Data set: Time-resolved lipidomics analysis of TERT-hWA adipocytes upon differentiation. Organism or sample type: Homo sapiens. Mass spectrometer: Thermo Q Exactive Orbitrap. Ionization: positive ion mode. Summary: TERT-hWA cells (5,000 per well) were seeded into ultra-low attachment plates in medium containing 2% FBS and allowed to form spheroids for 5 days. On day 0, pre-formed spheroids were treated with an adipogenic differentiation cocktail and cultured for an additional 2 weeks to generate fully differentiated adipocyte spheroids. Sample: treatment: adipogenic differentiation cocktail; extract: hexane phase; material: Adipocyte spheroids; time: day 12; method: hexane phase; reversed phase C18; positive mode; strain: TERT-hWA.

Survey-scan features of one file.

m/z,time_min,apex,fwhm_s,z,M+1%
493.8945,28.91,4.6e4,74,-,-
702.5365,28.91,4.2e4,13,-,-
306.3006,28.96,1.7e5,739,-,-
751.5629,28.96,6.1e4,278,-,-
416.3743,28.96,5.0e4,48,-,-
736.5439,28.96,5.0e4,42,-,-
353.2667,28.96,4.9e4,16,-,-
415.8780,29.00,6.1e4,159,-,-
305.1723,29.00,5.4e4,79,-,-
272.2223,29.00,4.9e4,40,-,-
554.1767,29.05,9.8e4,728,-,-
291.8717,29.05,7.2e4,459,-,-
355.2816,29.05,4.9e4,37,-,-
330.2641,29.09,5.5e4,175,-,-
332.3314,29.09,4.8e4,42,-,-
279.1434,29.09,4.3e4,37,-,-
311.2947,29.09,4.3e4,19,-,-
385.7757,29.18,7.0e4,212,-,-
315.1499,29.18,5.8e4,326,-,-
341.1943,29.18,4.5e4,19,-,-
430.3898,29.18,4.2e4,21,-,-
307.2251,29.18,3.9e4,21,-,-
682.8069,29.22,5.0e4,34,-,-
341.2675,29.22,4.9e4,45,-,-
274.1886,29.27,6.3e4,299,-,-
553.1991,29.27,4.7e4,13,-,-
364.2336,29.27,4.5e4,24,-,-
362.2161,29.27,4.1e4,19,-,-
251.0005,29.31,1.7e5,651,-,-
332.2064,29.31,9.3e4,659,-,-
271.1901,29.31,6.1e4,140,-,-
275.2584,29.35,2.0e5,723,-,-
456.8473,29.35,7.1e4,408,-,-
289.1778,29.35,6.5e4,546,-,-
255.1207,29.35,6.3e4,546,-,-
277.1782,29.35,6.3e4,286,-,-
341.0939,29.35,4.6e4,37,-,-
385.1832,29.35,4.3e4,42,-,-
427.8470,29.40,9.0e4,635,-,-
480.1585,29.40,6.6e4,454,-,-
300.2170,29.49,5.5e4,74,-,-
309.1313,29.49,5.1e4,37,-,-
400.8847,29.53,6.4e4,228,-,-
371.8850,29.53,5.1e4,58,-,-
365.3461,29.53,4.2e4,21,-,-
485.3598,29.57,5.7e4,48,-,-
295.1157,29.57,5.2e4,207,-,-
592.8213,29.57,5.1e4,24,-,-
256.0796,29.57,4.7e4,27,-,-
821.7432,29.57,4.5e4,19,-,-
262.1653,29.62,6.7e4,519,-,-
304.3002,29.62,5.0e4,61,-,-
356.3891,29.62,4.7e4,42,-,-
497.8315,29.62,4.2e4,29,-,-
462.1471,29.66,8.7e4,172,-,-
468.8726,29.66,6.3e4,69,-,-
498.4006,29.66,5.7e4,262,-,-
368.2647,29.66,5.4e4,148,-,-
279.1433,29.66,3.9e4,24,-,-
613.1834,29.71,9.1e4,667,-,-
278.2693,29.71,4.5e4,13,-,-
284.2667,29.80,8.2e4,739,-,-
303.9853,29.80,4.8e4,42,-,-
529.4624,29.80,3.9e4,21,-,-
405.8492,29.84,4.7e4,16,-,-
524.8346,29.88,6.5e4,291,-,-
483.8656,29.88,4.4e4,53,-,-
338.3419,29.88,4.3e4,53,-,-
262.0507,29.93,2.0e5,376,-,-
293.1732,29.93,1.0e5,614,-,-
388.2547,29.93,7.5e4,614,-,-
429.8439,29.93,6.3e4,297,-,-
410.9402,29.93,4.8e4,19,-,-
398.8880,29.97,1.7e5,454,-,-
700.2555,29.97,1.0e5,717,1,47
470.8125,29.97,7.7e4,291,-,-
414.1836,29.97,5.6e4,109,-,-
320.2435,29.97,5.4e4,286,-,-
702.5370,29.97,5.1e4,51,-,-
585.3762,29.97,4.9e4,56,-,-
377.2689,29.97,4.7e4,21,-,-
272.2225,29.97,4.3e4,40,-,-
415.8780,30.02,5.2e4,48,-,-
295.2121,30.06,6.4e4,600,-,-
437.3463,30.06,5.8e4,222,-,-
272.1495,30.11,1.2e5,653,-,-
750.5593,30.11,1.2e5,712,-,-
450.3584,30.11,1.1e5,603,-,-
497.4250,30.11,7.2e4,656,-,-
336.5680,30.11,6.3e4,45,-,-
281.1365,30.11,5.6e4,254,-,-
366.2644,30.15,1.1e5,606,-,-
628.4999,30.15,8.7e4,723,-,-
251.1269,30.19,9.9e4,672,-,-
497.3980,30.19,7.6e4,273,-,-
504.3483,30.19,6.2e4,37,-,-
463.1314,30.19,5.3e4,90,-,-
419.3521,30.24,5.4e4,16,-,-
551.5149,30.24,5.0e4,27,-,-
287.1473,30.24,4.7e4,45,-,-
257.1750,30.28,5.0e4,72,-,-
278.2693,30.28,5.0e4,32,-,-
263.6846,30.28,5.0e4,13,-,-
325.2925,30.28,4.8e4,32,-,-
308.9405,30.33,9.0e4,318,-,-
349.2369,30.33,5.9e4,416,-,-
284.2222,30.33,4.8e4,56,-,-
466.8756,30.37,1.7e5,472,-,-
344.2279,30.37,1.2e5,792,-,-
318.1912,30.37,9.1e4,704,-,-
277.2158,30.37,4.5e4,21,-,-
266.8499,30.37,4.4e4,24,-,-
428.1993,30.41,1.2e5,672,-,-
298.2459,30.41,5.7e4,138,-,-
555.4664,30.41,5.6e4,98,-,-
252.1809,30.41,5.6e4,117,-,-
355.2820,30.41,5.5e4,74,-,-
311.2946,30.41,5.0e4,69,-,-
353.2301,30.41,4.2e4,24,-,-
271.1155,30.46,1.2e5,614,-,-
586.4535,30.46,5.0e4,27,-,-
592.8211,30.46,5.0e4,16,-,-
736.5438,30.51,5.3e4,56,-,-
369.2975,30.51,5.1e4,24,-,-
773.2753,30.51,4.8e4,27,-,-
507.8600,30.51,4.6e4,16,-,-
363.3109,30.51,4.5e4,56,-,-
519.3608,30.51,4.4e4,21,-,-
738.8259,30.51,4.3e4,56,-,-
291.1569,30.51,3.8e4,16,-,-
470.2464,30.55,8.7e4,635,-,-
327.1418,30.55,7.8e4,576,-,-
751.5626,30.55,5.9e4,133,-,-
585.4498,30.55,5.9e4,130,-,-
368.4255,30.55,4.4e4,27,-,-
313.3660,30.59,1.8e5,1308,-,-
335.2560,30.59,6.7e4,220,-,-
312.2385,30.59,4.5e4,13,-,-
305.2529,30.64,1.4e5,483,-,-
337.2354,30.64,7.8e4,559,-,-
425.9069,30.64,6.9e4,408,-,-
310.2004,30.64,5.5e4,37,-,-
320.2072,30.64,4.5e4,21,-,-
429.3193,30.64,4.4e4,21,-,-
277.1285,30.68,4.3e5,1066,-,-
306.9435,30.68,8.9e4,368,-,-
400.2335,30.73,8.8e4,475,-,-
538.8004,30.73,6.4e4,254,-,-
410.9401,30.73,5.1e4,66,-,-
257.0998,30.77,6.5e4,551,-,-
493.8943,30.77,5.7e4,101,-,-
252.0507,30.77,4.1e4,26,-,-
319.2845,30.82,6.0e4,503,-,-
485.3597,30.82,5.4e4,72,-,-
483.8654,30.82,4.8e4,29,-,-
352.2340,30.86,5.6e4,175,-,-
272.2224,30.86,5.2e4,21,-,-
264.8529,30.86,4.8e4,79,-,-
672.5261,30.86,4.8e4,32,-,-
400.8279,30.90,9.3e4,635,-,-
406.7859,30.90,6.2e4,26,-,-
278.2692,30.90,5.7e4,55,-,-
415.8779,30.90,4.8e4,32,-,-
295.1156,30.90,4.8e4,58,-,-
330.9002,30.95,1.8e5,429,-,-
488.3956,30.95,4.5e4,24,-,-
317.1943,30.95,4.0e4,13,-,-
361.8563,30.99,4.9e4,24,-,-
429.3194,30.99,4.4e4,26,-,-
419.3520,30.99,4.3e4,37,-,-
441.2982,31.03,2.9e5,315,-,-
477.9058,31.03,4.7e4,37,-,-
287.1474,31.03,4.4e4,39,-,-
307.2251,31.03,4.2e4,16,-,-
332.0058,31.08,7.8e4,592,-,-
267.2320,31.12,6.8e4,524,-,-
371.8849,31.12,5.7e4,130,-,-
301.9006,31.17,1.2e5,651,-,-
329.1577,31.17,8.8e4,595,-,-
260.1496,31.17,5.5e4,98,-,-
585.3762,31.17,5.4e4,63,-,-
568.3255,31.17,5.3e4,85,-,-
555.4664,31.21,6.5e4,101,-,-
297.1313,31.21,5.7e4,42,-,-
385.1838,31.21,4.8e4,45,-,-
274.8816,31.25,1.2e5,651,-,-
495.8345,31.25,7.5e4,622,-,-
468.8726,31.25,5.7e4,127,-,-
470.3331,31.25,4.6e4,26,-,-
300.2169,31.25,4.4e4,55,-,-
288.2254,31.30,9.4e4,598,-,-
311.1470,31.30,8.7e4,597,-,-
356.3891,31.30,5.0e4,16,-,-
267.1723,31.34,3.1e5,720,-,-
468.8156,31.34,8.2e4,630,-,-
322.8687,31.34,4.6e4,71,-,-
507.8602,31.34,4.6e4,32,-,-
268.1992,31.39,6.7e4,440,-,-
336.5681,31.39,5.9e4,61,-,-
415.3166,31.39,4.8e4,45,-,-
601.4719,31.39,4.4e4,34,-,-
368.4255,31.39,4.2e4,37,-,-
455.3138,31.43,8.2e4,265,-,-
563.8220,31.43,6.4e4,238,-,-
365.3460,31.43,5.3e4,37,-,-
369.2976,31.43,5.1e4,61,-,-
384.3472,31.43,5.0e4,61,-,-
442.3028,31.47,9.7e4,231,-,-
321.2056,31.47,6.1e4,95,-,-
322.1863,31.47,4.5e4,32,-,-
454.2934,31.47,4.4e4,21,-,-
295.9427,31.47,4.3e4,13,-,-
299.1469,31.52,1.4e5,600,-,-
286.9075,31.52,9.7e4,265,-,-
295.1518,31.52,6.5e4,497,-,-
327.1784,31.52,5.6e4,334,-,-
295.2631,31.52,4.7e4,37,-,-
571.4616,31.56,1.0e5,656,-,-
253.1419,31.56,8.1e4,595,-,-
462.1471,31.56,6.9e4,109,-,-
604.7905,31.56,5.5e4,148,-,-
344.8660,31.61,1.4e5,654,-,-
338.2691,31.61,1.1e5,470,-,-
352.9829,31.61,7.9e4,254,-,-
701.2558,31.61,5.1e4,34,-,-
361.8563,31.61,5.0e4,61,-,-
284.2222,31.61,4.5e4,24,-,-
672.7784,31.61,4.5e4,16,-,-
560.5217,31.61,4.0e4,64,-,-
267.1206,31.65,1.1e5,606,-,-
369.8881,31.69,1.7e5,646,-,-
323.1470,31.69,5.7e4,196,-,-
326.3419,31.69,5.6e4,24,-,-
258.1704,31.69,5.3e4,337,-,-
377.2690,31.69,5.1e4,13,-,-
497.8313,31.69,4.6e4,71,-,-
267.1578,31.74,1.0e5,699,-,-
552.1976,31.74,1.0e5,712,-,-
276.8787,31.74,8.5e4,640,-,-
568.3256,31.74,6.1e4,58,-,-
345.8978,31.74,4.7e4,48,-,-
338.3419,31.74,4.1e4,16,-,-
313.1621,31.78,9.5e4,651,-,-
439.8724,31.78,6.6e4,143,-,-
305.1723,31.78,5.2e4,114,-,-
432.2814,31.78,4.6e4,32,-,-
412.8536,31.83,1.8e5,291,-,-
504.3480,31.83,5.4e4,29,-,-
410.8567,31.87,2.7e5,653,-,-
260.1860,31.87,1.6e5,704,-,-
420.9687,31.87,7.7e4,236,-,-
606.7878,31.87,6.3e4,135,-,-
297.1314,31.87,6.0e4,50,-,-
674.7750,31.87,4.2e4,45,-,-
272.2224,31.92,4.8e4,74,-,-
267.2686,31.92,4.7e4,42,-,-
269.1363,31.96,1.3e5,606,-,-
453.3985,31.96,8.8e4,699,-,-
820.7389,31.96,5.5e4,64,-,-
295.1156,31.96,5.2e4,77,-,-
421.8889,31.96,5.0e4,19,-,-
406.7860,31.96,5.0e4,56,-,-
316.2120,31.96,4.8e4,74,-,-
363.3108,31.96,4.5e4,32,-,-
748.8546,31.96,4.5e4,21,-,-
279.1942,31.96,4.1e4,40,-,-
556.4426,32.00,1.8e5,741,-,-
285.1312,32.00,8.8e4,600,-,-
414.1836,32.00,6.6e4,74,-,-
631.8095,32.00,5.6e4,74,-,-
369.1889,32.00,4.9e4,61,-,-
317.1361,32.00,4.7e4,24,-,-
378.9007,32.00,4.6e4,19,-,-
483.8658,32.00,4.5e4,32,-,-
332.3316,32.00,4.4e4,11,-,-
302.1448,32.05,3.6e5,305,-,-
309.2040,32.05,2.8e5,603,-,-
425.2153,32.05,1.2e5,339,-,-
283.1519,32.05,1.0e5,606,-,-
338.2324,32.05,8.0e4,510,-,-
315.1498,32.05,5.4e4,122,-,-
402.3582,32.05,5.3e4,37,-,-
773.2751,32.05,5.1e4,29,-,-
546.8320,32.09,1.7e5,204,-,-
297.2791,32.09,5.6e4,379,-,-
336.2020,32.09,5.3e4,69,-,-
311.2947,32.09,4.8e4,37,-,-
553.1986,32.09,4.8e4,50,-,-
384.2081,32.14,9.6e4,643,-,-
536.8035,32.14,7.6e4,244,-,-
336.5681,32.14,6.3e4,37,-,-
736.5437,32.14,6.2e4,72,-,-
325.1992,32.14,5.9e4,305,-,-
478.9274,32.14,5.7e4,146,-,-
284.2222,32.14,5.5e4,37,-,-
368.2646,32.14,5.2e4,72,-,-
601.4720,32.14,4.9e4,37,-,-
330.1701,32.14,4.3e4,21,-,-
754.3384,32.14,4.2e4,27,-,-
554.4633,32.18,3.1e5,239,-,-
478.8445,32.18,2.2e5,244,-,-
685.4365,32.18,1.9e5,254,-,-
469.3297,32.18,1.4e5,281,-,-
682.8070,32.18,1.2e5,175,-,-
415.2729,32.18,1.1e5,252,-,-
626.2373,32.18,9.3e4,627,-,-
260.1940,32.18,8.7e4,651,-,-
684.8038,32.18,7.1e4,162,-,-
464.2932,32.18,6.3e4,50,-,-
322.1864,32.18,5.5e4,24,-,-
281.1364,32.18,5.1e4,119,-,-
287.1473,32.18,5.1e4,32,-,-
567.3219,32.23,1.3e5,257,-,-
534.8634,32.23,1.3e5,483,-,-
325.1628,32.23,7.4e4,459,-,-
410.9401,32.23,6.0e4,58,-,-
278.2693,32.23,5.0e4,40,-,-
437.3464,32.23,5.0e4,61,-,-
702.5368,32.23,4.9e4,42,-,-
256.0795,32.23,4.6e4,19,-,-
481.2847,32.27,1.2e5,209,-,-
429.2616,32.27,7.5e4,302,-,-
507.8602,32.27,5.3e4,42,-,-
377.2690,32.27,4.7e4,24,-,-
587.5492,32.31,1.2e5,175,-,-
286.2016,32.31,4.6e4,27,-,-
349.0603,32.36,1.1e5,217,-,-
251.1630,32.36,1.1e5,672,-,-
686.4399,32.36,9.4e4,233,-,-
265.1421,32.36,7.2e4,595,-,-
293.1364,32.36,6.2e4,13,-,-
271.1896,32.36,5.6e4,162,-,-
585.3761,32.36,5.0e4,21,-,-
342.8690,32.40,2.3e5,653,-,-
614.8193,32.40,1.4e5,178,-,-
284.9935,32.40,1.2e5,276,-,-
335.1748,32.40,9.9e4,212,-,-
331.2232,32.40,8.8e4,669,-,-
470.3332,32.40,5.2e4,37,-,-
393.2981,32.45,2.5e5,199,-,-
437.8757,32.45,2.0e5,313,-,-
350.9874,32.45,1.6e5,305,-,-
505.8637,32.45,1.4e5,246,-,-
738.8261,32.45,5.8e4,66,-,-
309.1312,32.45,5.6e4,13,-,-
386.2823,32.45,5.1e4,16,-,-
573.8505,32.49,1.1e5,201,-,-
602.8506,32.49,9.5e4,241,-,-
641.8383,32.49,9.3e4,170,-,-
616.8163,32.49,8.9e4,196,-,-
670.8381,32.49,8.7e4,217,-,-
385.2353,32.49,7.0e4,260,-,-
362.7594,32.49,6.7e4,246,-,-
385.1542,32.49,6.3e4,207,-,-
588.5529,32.49,5.3e4,53,-,-
415.3167,32.49,4.9e4,16,-,-
272.9417,32.54,3.6e5,432,-,-
284.9104,32.54,3.1e5,273,-,-
429.2407,32.54,2.8e5,209,1,28
311.9294,32.54,2.4e5,225,-,-
348.9905,32.54,1.7e5,254,-,-
559.5182,32.54,1.3e5,196,-,-
400.2975,32.54,9.3e4,656,-,-
709.8257,32.54,8.2e4,119,-,-
363.2311,32.54,6.5e4,13,-,-
818.7815,32.54,6.4e4,101,-,-
272.2587,32.54,5.9e4,67,-,-
379.9169,32.58,4.0e5,159,-,-
408.9168,32.58,3.9e5,207,1,20
760.8229,32.58,3.8e5,13,-,-
299.1105,32.58,3.8e5,268,-,-
447.9046,32.58,3.7e5,95,-,-
476.9044,32.58,3.6e5,109,1,18
544.8920,32.58,3.2e5,21,-,-
515.8924,32.58,3.1e5,40,-,-
828.8103,32.58,3.1e5,13,-,-
422.8822,32.58,2.9e5,172,-,-
365.1057,32.58,2.6e5,11,-,-
354.8947,32.58,2.5e5,209,-,-
490.8699,32.58,2.5e5,111,-,-
612.8795,32.58,2.3e5,13,-,-
558.8575,32.58,2.2e5,21,-,-
583.8798,32.58,2.2e5,77,-,-
651.8674,32.58,1.9e5,13,-,-
281.1735,32.58,1.6e5,619,-,-
694.8330,32.58,1.5e5,13,-,-
315.1782,32.58,1.4e5,164,-,-
762.8210,32.58,1.2e5,13,-,-
313.2353,32.58,9.6e4,16,-,-
399.3085,32.58,9.3e4,731,-,-
443.3349,32.58,8.8e4,186,-,-
332.3314,32.58,8.7e4,13,-,-
261.1312,32.58,8.0e4,265,-,-
269.0746,32.58,7.3e4,209,-,-
304.3002,32.58,7.0e4,109,-,-
652.4119,32.58,7.0e4,11,-,-
432.2811,32.58,5.3e4,21,-,-
771.3533,32.62,4.4e5,11,2,127
600.8833,32.62,4.0e5,8,-,-
737.3596,32.62,3.9e5,8,-,-
